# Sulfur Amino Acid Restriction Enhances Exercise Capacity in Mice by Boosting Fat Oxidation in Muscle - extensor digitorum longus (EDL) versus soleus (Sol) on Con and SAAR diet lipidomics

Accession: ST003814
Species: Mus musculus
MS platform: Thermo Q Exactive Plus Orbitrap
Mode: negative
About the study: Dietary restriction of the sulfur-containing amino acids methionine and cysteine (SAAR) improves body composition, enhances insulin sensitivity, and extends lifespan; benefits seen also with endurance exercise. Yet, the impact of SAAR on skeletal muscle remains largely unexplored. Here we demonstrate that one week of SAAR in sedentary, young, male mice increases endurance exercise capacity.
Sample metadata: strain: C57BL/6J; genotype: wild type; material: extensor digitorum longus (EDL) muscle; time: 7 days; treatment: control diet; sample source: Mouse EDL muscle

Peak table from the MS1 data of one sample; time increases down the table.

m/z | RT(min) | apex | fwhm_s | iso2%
201.113 | 7.16 | 1.0e5 | 10 | -
553.338 | 7.16 | 1.0e5 | 20 | -
291.160 | 7.18 | 8.6e5 | 15 | -
220.147 | 7.18 | 6.0e5 | 20 | -
501.271 | 7.18 | 3.9e5 | 11 | -
457.200 | 7.18 | 3.9e5 | 8 | -
591.427 | 7.18 | 2.7e5 | 7 | -
541.339 | 7.18 | 2.3e5 | 47 | -
254.119 | 7.18 | 1.9e5 | 8 | -
221.082 | 7.18 | 1.8e5 | 8 | -
484.219 | 7.18 | 1.4e5 | 6 | -
300.255 | 7.18 | 1.4e5 | 15 | -
309.207 | 7.20 | 7.1e5 | 31 | -
337.202 | 7.20 | 6.8e5 | 17 | -
312.226 | 7.20 | 5.8e5 | 34 | -
265.007 | 7.20 | 5.1e5 | 7 | -
289.145 | 7.20 | 3.8e5 | 18 | -
281.140 | 7.20 | 3.3e5 | 13 | -
379.156 | 7.20 | 3.1e5 | 14 | -
299.087 | 7.20 | 2.3e5 | 7 | -
327.161 | 7.20 | 2.2e5 | 15 | -
401.197 | 7.20 | 2.0e5 | 8 | -
201.150 | 7.20 | 2.0e5 | 36 | -
249.114 | 7.20 | 1.9e5 | 27 | -
535.311 | 7.20 | 1.7e5 | 32 | -
361.203 | 7.20 | 1.3e5 | 42 | -
355.112 | 7.20 | 1.1e5 | 7 | -
585.365 | 7.20 | 1.1e5 | 32 | -
329.234 | 7.22 | 7.6e5 | 36 | -
319.192 | 7.22 | 5.9e5 | 36 | -
455.302 | 7.22 | 3.8e5 | 43 | -
347.244 | 7.22 | 3.7e5 | 17 | -
499.328 | 7.22 | 3.3e5 | 32 | -
535.343 | 7.22 | 3.2e5 | 53 | -
367.177 | 7.22 | 2.7e5 | 8 | -
429.286 | 7.22 | 2.4e5 | 53 | -
445.200 | 7.22 | 2.3e5 | 10 | -
379.202 | 7.22 | 1.8e5 | 6 | -
511.328 | 7.22 | 1.8e5 | 52 | -
363.218 | 7.22 | 1.6e5 | 64 | -
